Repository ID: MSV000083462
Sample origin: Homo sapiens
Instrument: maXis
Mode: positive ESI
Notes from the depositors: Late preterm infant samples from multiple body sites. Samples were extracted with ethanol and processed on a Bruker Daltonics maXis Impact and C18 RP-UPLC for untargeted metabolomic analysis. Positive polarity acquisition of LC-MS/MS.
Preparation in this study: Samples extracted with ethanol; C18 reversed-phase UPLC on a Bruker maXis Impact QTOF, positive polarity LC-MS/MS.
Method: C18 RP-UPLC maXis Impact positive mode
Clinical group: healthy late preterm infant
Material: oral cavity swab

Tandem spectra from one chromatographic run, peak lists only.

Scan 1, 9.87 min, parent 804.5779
Mass: 115.076; 117.091; 157.122; 175.133; 233.177; 389.254; 447.296; 505.339; 563.382; 679.468
Relative: 572; 999; 407; 850; 519; 637; 851; 742; 649; 417

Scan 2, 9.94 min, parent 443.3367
Mass: 315.106; 389.174; 443.338
Relative: 60; 87; 999

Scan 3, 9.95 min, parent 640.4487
Mass: 117.093; 325.204; 337.106; 640.452
Relative: 52; 154; 207; 999

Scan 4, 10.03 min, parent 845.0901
Mass: 117.092; 175.135; 186.124; 337.107; 447.299; 505.337; 621.425; 737.503; 843.580; 845.091
Relative: 45; 48; 36; 34; 49; 45; 53; 40; 98; 999

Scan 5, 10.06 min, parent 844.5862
Mass: 117.092; 186.124; 389.253; 447.293; 505.339; 563.377; 621.422; 679.468; 737.504; 844.590
Relative: 56; 51; 74; 61; 49; 45; 52; 40; 34; 999

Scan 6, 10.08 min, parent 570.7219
Mass: 155.082; 174.070; 203.094; 209.036; 232.113; 249.065; 251.062; 337.102; 563.385; 570.725
Relative: 68; 50; 119; 59; 57; 67; 54; 66; 61; 999

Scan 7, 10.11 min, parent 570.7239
Mass: 160.984; 174.075; 203.096; 204.091; 247.046; 249.065; 261.107; 365.147; 447.293; 570.723
Relative: 46; 75; 45; 77; 65; 49; 54; 80; 57; 999

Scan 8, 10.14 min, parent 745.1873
Mass: 117.091; 409.267; 409.768; 438.293; 467.312; 496.337; 621.418; 679.465; 737.508; 745.184
Relative: 80; 66; 66; 116; 110; 86; 74; 72; 110; 999

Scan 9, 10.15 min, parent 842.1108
Mass: 117.091; 175.136; 186.127; 313.198; 337.107; 389.260; 505.329; 621.423; 679.461; 737.507
Relative: 999; 495; 420; 430; 800; 462; 462; 658; 410; 459

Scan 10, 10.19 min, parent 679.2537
Mass: 337.107; 338.110; 365.138; 366.141; 367.145
Relative: 502; 89; 999; 238; 35

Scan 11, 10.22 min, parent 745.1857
Mass: 186.125; 409.269; 438.290; 447.293; 496.334; 563.382; 621.423; 679.463; 737.510; 745.184
Relative: 57; 59; 131; 56; 104; 56; 88; 65; 67; 999

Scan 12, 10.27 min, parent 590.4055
Mass: 174.072; 175.070; 203.092; 232.116; 249.060; 389.257; 447.294; 505.339; 563.378; 590.405
Relative: 51; 48; 38; 44; 41; 39; 65; 42; 37; 999

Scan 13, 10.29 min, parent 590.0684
Mass: 117.090; 203.095; 232.117; 247.050; 249.068; 389.253; 447.293; 505.338; 563.378; 590.070
Relative: 38; 47; 64; 34; 53; 46; 78; 36; 35; 999

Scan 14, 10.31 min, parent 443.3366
Mass: 179.069; 259.036; 315.098; 389.172; 443.338
Relative: 81; 81; 41; 103; 999

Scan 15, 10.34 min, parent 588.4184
Mass: 117.092; 174.074; 203.093; 232.117; 261.138; 389.249; 447.300; 505.332; 558.019; 563.380
Relative: 465; 360; 471; 617; 538; 862; 579; 512; 999; 379

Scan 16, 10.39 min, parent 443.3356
Mass: 177.029; 179.068; 259.032; 315.094; 333.110; 343.169; 389.173; 441.319; 443.336
Relative: 33; 77; 53; 46; 64; 38; 112; 41; 999

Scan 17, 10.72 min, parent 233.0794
Mass: 124.087; 125.088; 143.960; 144.983; 149.061; 158.155; 161.970; 163.077; 184.986; 217.106
Relative: 999; 81; 99; 91; 96; 482; 189; 83; 113; 182

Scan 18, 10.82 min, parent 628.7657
Mass: 117.093; 157.104; 389.253; 409.269; 438.291; 447.296; 505.340; 563.384; 621.422; 628.767
Relative: 72; 58; 91; 60; 65; 117; 82; 62; 103; 999

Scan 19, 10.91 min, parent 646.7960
Mass: 117.092; 313.201; 337.106; 389.256; 409.269; 447.297; 467.314; 505.340; 563.376; 621.420
Relative: 418; 276; 999; 468; 381; 623; 342; 450; 380; 494

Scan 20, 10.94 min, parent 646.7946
Mass: 337.105; 389.253; 409.273; 438.289; 447.293; 467.307; 496.336; 505.339; 563.380; 621.422
Relative: 999; 874; 439; 594; 874; 481; 419; 819; 657; 509

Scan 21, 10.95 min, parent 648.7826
Mass: 117.091; 337.106; 389.252; 409.267; 438.289; 447.294; 505.336; 563.378; 621.420; 648.781
Relative: 95; 413; 129; 108; 112; 152; 102; 119; 117; 999

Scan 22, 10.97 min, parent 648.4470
Mass: 117.091; 337.106; 389.253; 438.292; 447.293; 496.334; 505.338; 563.379; 621.428; 648.447
Relative: 61; 211; 79; 88; 116; 65; 87; 83; 85; 999

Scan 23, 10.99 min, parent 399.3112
Mass: 115.963; 116.971; 117.959; 133.975; 397.294; 399.311
Relative: 103; 34; 28; 53; 46; 999

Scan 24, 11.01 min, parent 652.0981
Mass: 232.116; 337.107; 338.108; 539.278; 648.109; 648.448; 648.780; 649.114; 649.449; 649.782
Relative: 48; 500; 110; 52; 75; 782; 999; 557; 199; 56

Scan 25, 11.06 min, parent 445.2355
Mass: 179.069; 259.036; 315.099; 333.110; 371.161; 389.174; 443.238; 443.281; 443.336; 445.238
Relative: 76; 129; 122; 60; 41; 160; 41; 41; 999; 509

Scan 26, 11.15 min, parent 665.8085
Mass: 175.134; 313.203; 389.252; 409.270; 438.290; 447.292; 496.336; 505.336; 563.381; 663.470
Relative: 523; 498; 743; 806; 672; 999; 667; 603; 681; 540

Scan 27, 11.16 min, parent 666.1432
Mass: 117.091; 175.135; 389.253; 409.268; 438.295; 447.296; 467.311; 505.336; 563.383; 621.426
Relative: 725; 560; 943; 645; 533; 755; 771; 999; 784; 683

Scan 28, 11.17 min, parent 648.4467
Mass: 117.090; 157.125; 175.132; 233.179; 337.106; 338.113; 447.294; 467.313; 563.378; 648.446
Relative: 65; 69; 55; 61; 999; 101; 116; 65; 82; 640

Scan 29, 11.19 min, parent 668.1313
Mass: 117.091; 389.251; 409.270; 438.292; 447.298; 467.313; 505.337; 563.379; 621.419; 668.130
Relative: 100; 126; 111; 119; 121; 126; 135; 112; 93; 999

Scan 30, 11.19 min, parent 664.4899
Mass: 117.091; 175.134; 380.248; 389.252; 409.271; 438.291; 447.297; 467.309; 505.336; 621.423
Relative: 892; 807; 629; 847; 761; 929; 888; 918; 999; 850

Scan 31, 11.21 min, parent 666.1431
Mass: 117.091; 175.133; 380.247; 389.250; 409.271; 438.291; 447.294; 505.337; 563.378; 621.423
Relative: 579; 579; 515; 728; 747; 786; 972; 999; 681; 891

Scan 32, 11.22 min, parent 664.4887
Mass: 117.092; 175.134; 389.252; 409.269; 438.290; 447.294; 467.312; 505.335; 563.377; 621.422
Relative: 836; 600; 828; 866; 807; 999; 638; 908; 860; 938

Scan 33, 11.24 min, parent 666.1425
Mass: 117.091; 389.253; 409.269; 438.290; 447.295; 467.313; 496.332; 505.335; 563.379; 621.421
Relative: 638; 786; 596; 684; 999; 666; 521; 842; 645; 737

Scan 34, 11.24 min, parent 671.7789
Mass: 174.073; 203.094; 232.117; 249.058; 307.108; 667.793; 668.129; 668.463; 668.798; 669.130
Relative: 135; 70; 105; 102; 76; 161; 999; 810; 382; 99

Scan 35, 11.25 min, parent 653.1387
Mass: 108.086; 115.075; 117.091; 166.130; 175.134; 186.123; 233.179; 337.107; 338.109; 505.334
Relative: 115; 43; 41; 44; 83; 33; 36; 999; 161; 48

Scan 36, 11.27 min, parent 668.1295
Mass: 380.249; 389.254; 409.269; 438.291; 447.295; 467.312; 505.338; 563.379; 621.421; 668.129
Relative: 99; 131; 100; 117; 166; 120; 135; 98; 140; 999

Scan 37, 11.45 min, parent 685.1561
Mass: 117.091; 389.253; 438.291; 447.296; 467.312; 496.333; 525.354; 563.379; 621.421; 679.464
Relative: 799; 840; 732; 999; 609; 700; 597; 601; 758; 810

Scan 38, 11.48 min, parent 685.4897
Mass: 117.092; 175.135; 389.253; 438.287; 447.294; 496.332; 505.336; 563.378; 621.424; 679.464
Relative: 721; 715; 647; 513; 769; 607; 999; 800; 785; 797

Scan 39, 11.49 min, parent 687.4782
Mass: 380.248; 409.270; 438.291; 447.295; 467.311; 505.338; 563.381; 621.424; 679.463; 687.475
Relative: 109; 111; 125; 146; 115; 105; 120; 119; 108; 999

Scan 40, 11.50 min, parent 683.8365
Mass: 175.135; 389.252; 409.269; 438.291; 447.298; 496.337; 505.336; 563.379; 621.424; 679.464
Relative: 643; 802; 646; 685; 799; 562; 999; 820; 731; 799

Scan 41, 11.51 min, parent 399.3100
Mass: 115.965; 116.973; 117.961; 133.973; 161.133; 399.310
Relative: 117; 26; 49; 74; 31; 999

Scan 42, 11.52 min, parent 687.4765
Mass: 117.092; 409.271; 438.289; 447.296; 467.312; 505.338; 563.378; 621.425; 679.464; 687.475
Relative: 119; 134; 128; 171; 117; 138; 126; 118; 138; 999

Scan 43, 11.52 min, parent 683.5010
Mass: 380.252; 389.254; 438.289; 447.296; 467.311; 496.332; 505.336; 563.379; 621.421; 679.463
Relative: 677; 685; 547; 999; 848; 573; 645; 644; 892; 778

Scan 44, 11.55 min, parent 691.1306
Mass: 203.093; 365.152; 563.376; 621.430; 679.466; 687.141; 687.476; 687.809; 688.142; 688.470
Relative: 75; 62; 68; 66; 74; 176; 999; 957; 557; 93

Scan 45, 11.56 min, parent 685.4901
Mass: 389.253; 409.269; 438.291; 447.295; 467.310; 496.332; 505.335; 563.379; 621.419; 679.462
Relative: 719; 598; 819; 999; 544; 554; 766; 663; 694; 858

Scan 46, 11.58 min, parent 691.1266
Mass: 232.116; 307.106; 447.295; 621.421; 679.465; 687.138; 687.474; 687.809; 688.144; 688.480
Relative: 48; 53; 54; 48; 65; 179; 988; 999; 521; 123

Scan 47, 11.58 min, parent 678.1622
Mass: 117.091; 175.135; 337.108; 338.108; 365.138; 366.141; 409.267; 438.292; 447.296; 563.383
Relative: 109; 111; 494; 90; 999; 231; 116; 134; 110; 91

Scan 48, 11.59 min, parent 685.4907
Mass: 117.092; 389.254; 409.268; 438.292; 447.295; 467.311; 505.338; 563.378; 621.422; 679.464
Relative: 795; 687; 809; 719; 999; 666; 895; 781; 756; 854

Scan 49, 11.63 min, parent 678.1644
Mass: 175.133; 337.107; 338.110; 365.138; 366.140; 380.253; 409.771; 438.290; 447.296; 505.342
Relative: 77; 384; 100; 999; 130; 56; 51; 77; 105; 82

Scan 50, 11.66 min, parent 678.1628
Mass: 337.105; 338.115; 365.137; 366.141; 380.248; 409.264; 438.288; 467.312; 496.338; 505.332
Relative: 462; 114; 999; 240; 80; 68; 108; 81; 64; 70

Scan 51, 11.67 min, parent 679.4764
Mass: 175.133; 337.105; 338.111; 365.139; 366.139; 389.251; 447.293; 467.315; 505.334; 563.383
Relative: 95; 599; 95; 999; 206; 123; 149; 123; 87; 103

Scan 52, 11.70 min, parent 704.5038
Mass: 117.090; 157.122; 174.071; 365.138; 366.139; 409.269; 438.293; 447.296; 496.334; 621.414
Relative: 72; 71; 72; 999; 168; 86; 75; 93; 71; 73

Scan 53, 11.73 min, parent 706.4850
Mass: 117.092; 313.196; 365.137; 366.142; 467.318; 496.334; 525.846; 621.424; 679.463; 706.490
Relative: 93; 78; 999; 253; 55; 67; 57; 98; 93; 986

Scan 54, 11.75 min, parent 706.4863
Mass: 365.137; 366.142; 409.269; 438.289; 447.295; 496.334; 505.336; 621.420; 679.459; 706.488
Relative: 813; 236; 85; 102; 98; 107; 86; 116; 84; 999

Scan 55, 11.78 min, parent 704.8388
Mass: 117.090; 175.133; 365.138; 389.252; 438.289; 447.295; 467.311; 505.338; 563.379; 679.462
Relative: 246; 246; 999; 247; 311; 335; 306; 254; 203; 379

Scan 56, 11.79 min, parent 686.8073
Mass: 115.075; 380.245; 438.286; 447.291; 467.305; 505.339; 563.381; 621.416; 679.462; 686.809
Relative: 66; 87; 73; 77; 74; 103; 67; 83; 76; 999

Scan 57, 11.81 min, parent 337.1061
Mass: 115.964; 157.987; 335.184; 337.105
Relative: 65; 37; 144; 999

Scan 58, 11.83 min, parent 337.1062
Mass: 115.965; 117.959; 335.179; 337.105
Relative: 32; 33; 90; 999

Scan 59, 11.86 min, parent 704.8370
Mass: 117.091; 365.137; 409.267; 438.291; 447.296; 467.313; 505.337; 563.380; 621.419; 679.463
Relative: 370; 999; 331; 569; 438; 445; 384; 356; 375; 476

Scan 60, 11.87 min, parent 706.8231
Mass: 365.137; 389.255; 409.269; 438.289; 447.294; 467.311; 505.336; 563.377; 679.460; 706.823
Relative: 255; 86; 87; 139; 91; 99; 132; 91; 101; 999

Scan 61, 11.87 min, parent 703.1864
Mass: 365.136; 380.249; 389.252; 409.269; 438.292; 447.294; 496.329; 505.337; 563.381; 679.466
Relative: 688; 647; 784; 826; 999; 794; 647; 731; 709; 805

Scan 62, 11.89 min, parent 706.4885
Mass: 365.137; 409.270; 438.290; 447.294; 467.313; 496.331; 563.376; 621.419; 679.463; 706.489
Relative: 151; 74; 82; 80; 62; 59; 58; 62; 72; 999

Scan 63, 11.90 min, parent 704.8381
Mass: 365.136; 389.252; 409.267; 438.293; 447.295; 467.313; 496.334; 505.336; 621.418; 679.466
Relative: 999; 410; 540; 558; 434; 550; 421; 442; 414; 504

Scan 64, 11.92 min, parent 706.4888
Mass: 365.137; 380.247; 389.251; 409.268; 438.290; 447.294; 467.314; 505.338; 679.462; 706.487
Relative: 117; 53; 57; 57; 70; 77; 58; 48; 53; 999

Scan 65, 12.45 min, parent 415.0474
Mass: 105.033; 149.059; 150.062; 150.984; 168.994; 195.009; 212.984; 238.999; 265.019; 283.027
Relative: 386; 999; 63; 131; 62; 95; 123; 141; 72; 390
